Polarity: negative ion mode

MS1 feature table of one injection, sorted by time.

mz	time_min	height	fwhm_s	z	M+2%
112.980	6.95	4.3e0	4	-	-
162.839	6.96	2.4e1	9	-	-
172.835	6.96	2.1e1	4	-	-
134.889	6.96	1.7e1	6	-	-
543.316	6.96	6.5e0	5	-	-
156.886	6.98	6.1e0	3	-	-
171.893	6.98	5.1e0	4	-	-
168.836	6.98	2.7e1	8	-	-
173.870	6.98	1.3e1	4	-	-
146.938	6.99	1.2e1	4	-	-
174.832	7.01	1.2e1	4	-	-
163.865	7.01	8.1e0	4	-	-
101.942	7.01	4.1e0	4	-	-
172.832	7.02	2.6e1	6	-	-
183.015	7.02	1.3e1	3	-	-
206.966	7.02	1.0e1	6	-	-
114.939	7.03	1.0e1	5	-	-
180.861	7.04	1.3e1	5	-	-
603.321	7.04	1.1e1	4	-	-
115.922	7.06	2.8e1	9	-	-
161.867	7.06	1.7e1	6	-	-
164.839	7.07	1.0e1	5	-	-
102.950	7.09	2.1e1	7	-	-
103.916	7.09	1.3e1	6	-	-
173.876	7.09	1.2e1	3	-	-
146.933	7.09	1.1e1	3	-	-
118.991	7.09	5.8e0	2	-	-
190.927	7.10	6.1e0	6	-	-
136.906	7.12	7.1e0	5	-	-
183.010	7.13	1.3e1	3	-	-
217.865	7.13	8.4e0	5	-	-
137.005	7.14	3.8e1	4	-	-
173.871	7.14	1.1e1	10	-	-
101.941	7.14	5.1e0	4	-	-
469.770	7.14	5.1e0	5	-	-
161.871	7.15	1.0e1	4	-	-
169.892	7.15	4.1e0	3	-	-
135.906	7.16	6.9e0	6	-	-
170.833	7.18	3.5e1	9	-	-
100.933	7.18	1.1e1	3	-	-
141.871	7.18	8.1e0	5	-	-
168.837	7.19	2.8e1	16	-	-
162.841	7.20	3.2e1	15	-	-
115.920	7.20	2.9e1	14	-	-
199.806	7.20	1.6e1	9	-	-
145.926	7.20	1.6e1	5	-	-
183.016	7.20	1.1e1	3	-	-
195.807	7.21	2.0e1	4	-	-
180.868	7.21	1.1e1	4	-	-
101.943	7.21	6.1e0	4	-	-
178.975	7.23	7.1e0	8	-	-
134.985	7.25	1.0e1	3	-	-
103.916	7.26	1.5e1	7	-	-
117.932	7.26	1.4e1	3	-	-
141.866	7.26	1.3e1	4	-	-
101.935	7.26	9.1e0	4	-	-
136.876	7.26	1.2e1	4	-	-
122.894	7.27	8.9e0	8	-	-
160.844	7.29	3.1e1	29	-	-
161.862	7.29	1.0e1	7	-	-
164.841	7.29	8.8e0	3	-	-
179.839	7.29	4.1e0	4	-	-
172.833	7.30	2.9e1	9	-	-
118.927	7.30	5.2e0	3	-	-
145.934	7.31	1.4e1	5	-	-
174.828	7.31	1.2e1	7	-	-
190.928	7.31	8.2e0	4	-	-
170.835	7.32	4.0e1	11	-	-
127.871	7.32	3.0e1	4	-	-
100.927	7.33	1.3e1	7	-	-
134.899	7.33	6.1e0	4	-	-
165.841	7.33	5.1e0	6	-	-
102.950	7.34	3.0e1	14	-	-
173.864	7.34	1.1e1	5	-	-
229.006	7.34	4.1e0	4	-	-
218.861	7.35	7.1e0	5	-	-
117.930	7.36	2.2e1	12	-	-
291.176	7.36	7.1e0	6	-	-
151.876	7.36	6.1e0	5	-	-
125.875	7.37	3.4e1	15	-	-
242.173	7.37	2.6e1	8	-	-
118.936	7.37	5.1e0	4	-	-
125.873	7.37	3.2e1	4	-	-
217.860	7.38	6.1e0	4	-	-
263.873	7.38	6.1e0	4	-	-
137.011	7.39	4.4e1	6	-	-
157.870	7.39	7.1e0	4	-	-
138.869	7.40	7.1e0	2	-	-
178.980	7.41	7.1e0	8	-	-
197.809	7.42	3.6e1	13	-	-
176.831	7.42	6.1e0	3	-	-
178.975	7.42	1.0e1	4	-	-
458.146	7.42	8.1e0	3	-	-
118.934	7.42	6.9e0	6	-	-
100.932	7.43	1.6e1	4	-	-
162.837	7.44	3.1e1	4	-	-
173.877	7.44	1.2e1	4	-	-
174.880	7.44	5.7e0	3	-	-
144.909	7.44	5.3e0	5	-	-
262.863	7.45	1.0e1	6	-	-
115.917	7.47	2.0e1	6	-	-
206.979	7.47	8.9e0	4	-	-
122.898	7.47	8.5e0	5	-	-
170.837	7.48	3.5e1	7	-	-
125.876	7.49	4.5e1	10	-	-
180.859	7.49	6.1e0	4	-	-
112.985	7.49	6.1e0	6	-	-
102.947	7.50	2.7e1	11	-	-
164.837	7.50	1.3e1	6	-	-
157.863	7.50	8.7e0	3	-	-
104.922	7.50	5.1e0	5	-	-
172.829	7.51	2.7e1	5	-	-
147.903	7.52	5.1e0	2	-	-
173.870	7.53	8.1e0	3	-	-
163.875	7.54	4.1e0	3	-	-
172.833	7.55	3.0e1	13	-	-
143.862	7.55	6.1e0	6	-	-
170.833	7.56	4.0e1	12	-	-
178.855	7.56	7.1e0	4	-	-
146.930	7.56	5.1e0	4	-	-
161.866	7.58	1.3e1	3	-	-
118.989	7.58	7.1e0	7	-	-
205.839	7.59	8.1e0	4	-	-
126.881	7.59	5.9e0	5	-	-
197.806	7.60	3.4e1	4	-	-
174.874	7.60	8.1e0	5	-	-
143.870	7.60	6.1e0	5	-	-
115.921	7.61	2.3e1	4	-	-
127.871	7.62	3.0e1	20	-	-
125.872	7.63	3.5e1	11	-	-
162.841	7.63	3.3e1	13	-	-
206.974	7.63	1.2e1	5	-	-
101.941	7.63	9.1e0	7	-	-
112.986	7.64	6.1e0	3	-	-
128.923	7.64	4.1e0	5	-	-
103.919	7.65	1.4e1	11	-	-
199.804	7.66	2.2e1	6	-	-
183.015	7.66	1.4e1	9	-	-
180.858	7.68	7.1e0	4	-	-
100.928	7.69	1.6e1	4	-	-
178.867	7.69	1.0e1	4	-	-
148.896	7.69	4.3e0	6	-	-
100.932	7.69	1.2e1	6	-	-
165.848	7.69	3.0e0	6	-	-
195.812	7.70	2.6e1	16	-	-
134.986	7.70	1.0e1	10	-	-
128.927	7.70	7.1e0	7	-	-
138.866	7.70	6.1e0	3	-	-
128.879	7.71	6.1e0	4	-	-
123.901	7.71	5.1e0	3	-	-
178.832	7.71	3.0e0	5	-	-
160.842	7.72	3.7e1	29	-	-
125.874	7.72	3.6e1	7	-	-
197.809	7.72	3.3e1	17	-	-
102.947	7.72	2.7e1	9	-	-
114.935	7.73	1.3e1	8	-	-
174.832	7.74	1.5e1	3	-	-
138.870	7.75	6.1e0	4	-	-
145.929	7.75	1.0e1	5	-	-
168.837	7.76	2.5e1	9	-	-
118.929	7.76	9.1e0	5	-	-
207.837	7.77	1.1e1	5	-	-
141.869	7.77	1.1e1	11	-	-
129.868	7.78	7.1e0	11	-	-
153.877	7.79	7.1e0	5	-	-
195.808	7.80	1.9e1	4	-	-
112.981	7.82	5.5e0	5	-	-
137.008	7.84	4.2e1	35	-	-
172.835	7.84	2.6e1	5	-	-
176.833	7.84	7.1e0	4	-	-
159.868	7.85	1.4e1	4	-	-
112.987	7.85	6.1e0	5	-	-
127.870	7.86	2.6e1	14	-	-
102.948	7.86	2.5e1	26	-	-
163.863	7.86	7.5e0	5	-	-
208.825	7.86	5.1e0	5	-	-
562.096	7.87	2.3e1	4	-	-
155.871	7.87	5.1e0	4	-	-
135.898	7.87	5.1e0	3	-	-
195.812	7.90	2.1e1	6	-	-
163.856	7.90	9.1e0	6	-	-
117.928	7.91	2.0e1	14	-	-
168.842	7.92	2.0e1	5	-	-
143.866	7.92	8.1e0	11	-	-
150.910	7.94	7.6e0	5	-	-
118.992	7.96	8.7e0	12	-	-
136.899	7.96	6.1e0	3	-	-
125.871	7.97	3.5e1	3	-	-
170.834	7.97	2.8e1	11	-	-
141.866	7.97	1.1e1	5	-	-
187.846	7.97	5.6e0	4	-	-
115.921	7.98	2.7e1	23	-	-
174.825	7.99	1.7e1	4	-	-
552.073	8.00	1.3e1	3	-	-
101.941	8.00	1.0e1	4	-	-
563.102	8.01	4.7e1	11	-	-
593.044	8.01	4.1e0	5	-	-
174.834	8.02	1.8e1	4	-	-
553.061	8.02	6.1e0	5	-	-
197.895	8.02	4.1e0	3	-	-
562.101	8.02	4.5e1	11	-	-
170.835	8.02	3.3e1	5	-	-
197.806	8.03	2.5e1	7	-	-
125.875	8.05	3.6e1	15	-	-
534.104	8.05	2.3e1	5	-	-
262.853	8.05	6.1e0	4	-	-
114.930	8.06	7.1e0	7	-	-
118.929	8.07	7.1e0	5	-	-
112.987	8.07	4.7e0	5	-	-
160.842	8.08	3.3e1	5	-	-
141.870	8.08	1.3e1	7	-	-
164.834	8.08	9.1e0	5	-	-
160.845	8.08	2.5e1	7	-	-
517.107	8.08	1.2e1	7	-	-
100.932	8.09	1.6e1	6	-	-
173.871	8.09	1.5e1	6	-	-
178.978	8.09	3.0e0	4	-	-
127.873	8.10	2.6e1	11	-	-
180.896	8.10	4.1e0	6	-	-
161.864	8.13	1.3e1	7	-	-
473.104	8.13	7.2e0	5	-	-
553.041	8.13	4.1e0	4	-	-
197.807	8.13	2.7e1	5	-	-
117.930	8.13	1.2e1	6	-	-
162.983	8.14	1.2e1	6	-	-
145.929	8.15	1.7e1	4	-	-
170.835	8.16	3.9e1	11	-	-
206.972	8.16	1.3e1	3	-	-
151.876	8.16	6.1e0	4	-	-
135.903	8.17	7.1e0	8	-	-
118.925	8.17	4.2e0	5	-	-
552.075	8.18	1.1e1	8	-	-
178.980	8.18	6.8e0	9	-	-
229.018	8.18	4.1e0	3	-	-
562.105	8.19	2.7e1	8	-	-
180.854	8.19	8.1e0	4	-	-
563.104	8.19	3.1e1	6	-	-
183.015	8.19	1.4e1	3	-	-
352.853	8.19	5.1e0	7	-	-
162.837	8.20	3.3e1	6	-	-
562.094	8.20	2.5e1	6	-	-
180.901	8.20	4.1e0	4	-	-
134.883	8.21	1.3e1	6	-	-
157.867	8.22	1.2e1	5	-	-
143.863	8.22	7.3e0	8	-	-
517.104	8.24	9.1e0	6	-	-
168.839	8.24	2.2e1	7	-	-
117.932	8.24	1.7e1	5	-	-
127.869	8.25	2.1e1	5	-	-
160.842	8.27	2.6e1	3	-	-
164.841	8.27	1.3e1	5	-	-
262.852	8.29	9.1e0	4	-	-
205.845	8.30	5.1e0	7	-	-
172.831	8.30	3.9e1	13	-	-
136.897	8.30	6.2e0	5	-	-
207.838	8.31	7.1e0	2	-	-
197.811	8.32	4.2e1	6	-	-
195.812	8.32	3.1e1	7	-	-
117.929	8.32	1.7e1	12	-	-
135.904	8.33	9.1e0	5	-	-
103.917	8.34	1.5e1	4	-	-
103.921	8.35	1.8e1	37	-	-
136.872	8.35	7.9e0	7	-	-
165.836	8.35	3.0e0	4	-	-
122.893	8.36	1.0e1	5	-	-
129.932	8.36	4.1e0	4	-	-
312.729	8.36	3.0e0	5	-	-
178.973	8.37	7.1e0	8	-	-
130.888	8.37	3.0e0	4	-	-
160.842	8.38	3.7e1	5	-	-
206.978	8.38	1.2e1	4	-	-
134.984	8.38	8.1e0	11	-	-
221.830	8.38	5.1e0	5	-	-
161.866	8.39	2.1e1	7	-	-
182.871	8.39	5.1e0	3	-	-
159.875	8.40	1.1e1	3	-	-
123.902	8.40	7.1e0	3	-	-
104.926	8.40	6.1e0	5	-	-
165.865	8.40	5.3e0	3	-	-
195.815	8.41	2.7e1	4	-	-
144.917	8.41	7.2e0	4	-	-
128.921	8.41	6.1e0	3	-	-
232.042	8.41	4.1e0	3	-	-
218.870	8.41	1.0e1	7	-	-
134.989	8.41	8.1e0	4	-	-
187.861	8.41	7.1e0	3	-	-
199.811	8.42	1.4e1	4	-	-
114.934	8.42	9.2e0	4	-	-
151.877	8.42	7.1e0	5	-	-
511.253	8.44	9.1e0	4	-	-
457.805	8.44	3.0e0	4	-	-
136.905	8.45	9.1e0	3	-	-
134.993	8.45	9.1e0	5	-	-
142.942	8.45	3.0e0	4	-	-
183.015	8.46	1.0e1	3	-	-
207.836	8.46	6.1e0	5	-	-
160.843	8.46	3.5e1	11	-	-
178.977	8.46	8.1e0	3	-	-
252.828	8.46	3.0e0	4	-	-
197.811	8.47	3.8e1	5	-	-
115.920	8.47	2.9e1	32	-	-
170.835	8.48	3.9e1	10	-	-
100.931	8.48	1.7e1	8	-	-
141.872	8.48	1.3e1	2	-	-
168.837	8.49	2.7e1	12	-	-
123.904	8.49	1.1e1	3	-	-
118.929	8.49	6.1e0	4	-	-
112.981	8.49	6.1e0	3	-	-
138.872	8.52	7.1e0	7	-	-
163.854	8.52	1.7e1	6	-	-
577.129	8.52	3.0e0	5	-	-
174.830	8.54	2.0e1	30	-	-
156.868	8.55	3.0e0	3	-	-
714.351	8.55	3.0e0	6	-	-
115.918	8.56	2.5e1	4	-	-
320.725	8.56	4.1e0	3	-	-
134.892	8.57	1.4e1	6	-	-
186.851	8.57	7.1e0	6	-	-
127.871	8.57	3.1e1	44	-	-
164.837	8.57	1.1e1	3	-	-
138.866	8.57	7.1e0	4	-	-
123.902	8.58	1.1e1	2	-	-
143.864	8.58	8.1e0	5	-	-
137.008	8.59	3.8e1	47	-	-
145.930	8.59	1.3e1	6	-	-
603.134	8.59	4.1e0	3	-	-
197.807	8.60	3.9e1	13	-	-
168.836	8.60	2.3e1	7	-	-
677.138	8.60	5.4e0	4	-	-
207.837	8.61	1.5e1	5	-	-
153.871	8.61	5.6e0	9	-	-
178.976	8.62	1.0e1	7	-	-
136.911	8.62	6.1e0	6	-	-
119.915	8.62	3.0e0	4	-	-
218.865	8.63	9.2e0	6	-	-
157.867	8.63	5.1e0	4	-	-
205.832	8.63	8.1e0	7	-	-
206.967	8.64	1.2e1	3	-	-
125.926	8.64	6.1e0	3	-	-
118.933	8.65	8.1e0	5	-	-
173.829	8.65	3.0e0	5	-	-
135.894	8.66	7.1e0	4	-	-
159.867	8.68	1.6e1	4	-	-
162.978	8.68	1.1e1	8	-	-
187.869	8.68	7.2e0	3	-	-
126.877	8.68	6.1e0	10	-	-
160.843	8.68	2.8e1	3	-	-
183.017	8.68	1.1e1	5	-	-
188.848	8.68	6.1e0	7	-	-
161.934	8.68	6.1e0	4	-	-
127.868	8.69	2.3e1	6	-	-
178.861	8.69	6.1e0	7	-	-
219.867	8.69	5.5e0	3	-	-
125.873	8.70	4.4e1	48	-	-
114.932	8.70	1.1e1	2	-	-
576.117	8.70	8.1e0	4	-	-
163.858	8.71	1.9e1	3	-	-
171.880	8.71	6.1e0	5	-	-
178.985	8.72	7.1e0	3	-	-
309.758	8.72	3.2e0	6	-	-
129.869	8.73	9.1e0	4	-	-
162.839	8.74	3.6e1	7	-	-
176.834	8.74	9.1e0	4	-	-
122.894	8.74	9.1e0	4	-	-
118.943	8.74	6.4e0	5	-	-
339.201	8.74	5.1e0	4	-	-
197.809	8.75	4.4e1	11	-	-
170.833	8.76	4.4e1	11	-	-
160.845	8.76	3.8e1	5	-	-
168.840	8.77	3.0e1	8	-	-
146.937	8.77	1.1e1	7	-	-
157.868	8.77	1.0e1	5	-	-
173.869	8.77	9.7e0	7	-	-
164.838	8.78	1.2e1	6	-	-
143.873	8.78	7.1e0	3	-	-
559.311	8.78	3.0e0	5	-	-
161.863	8.79	2.0e1	5	-	-
118.936	8.80	5.1e0	4	-	-
178.979	8.81	7.7e0	3	-	-
102.947	8.82	2.4e1	7	-	-
100.935	8.82	1.6e1	5	-	-
136.875	8.82	8.7e0	5	-	-
190.927	8.82	6.1e0	7	-	-
172.832	8.83	3.9e1	13	-	-
162.842	8.83	3.1e1	4	-	-
205.837	8.83	7.1e0	3	-	-
176.831	8.84	1.0e1	6	-	-
135.900	8.84	7.1e0	6	-	-
206.973	8.85	1.0e1	3	-	-
159.870	8.85	1.7e1	5	-	-
134.894	8.85	1.7e1	8	-	-
128.927	8.85	6.1e0	4	-	-
102.949	8.87	2.8e1	9	-	-
162.981	8.87	6.1e0	5	-	-
135.895	8.87	5.1e0	9	-	-
188.850	8.88	5.1e0	5	-	-
174.831	8.89	2.0e1	5	-	-
141.868	8.89	1.6e1	12	-	-
134.900	8.89	1.1e1	4	-	-
157.863	8.89	1.0e1	4	-	-
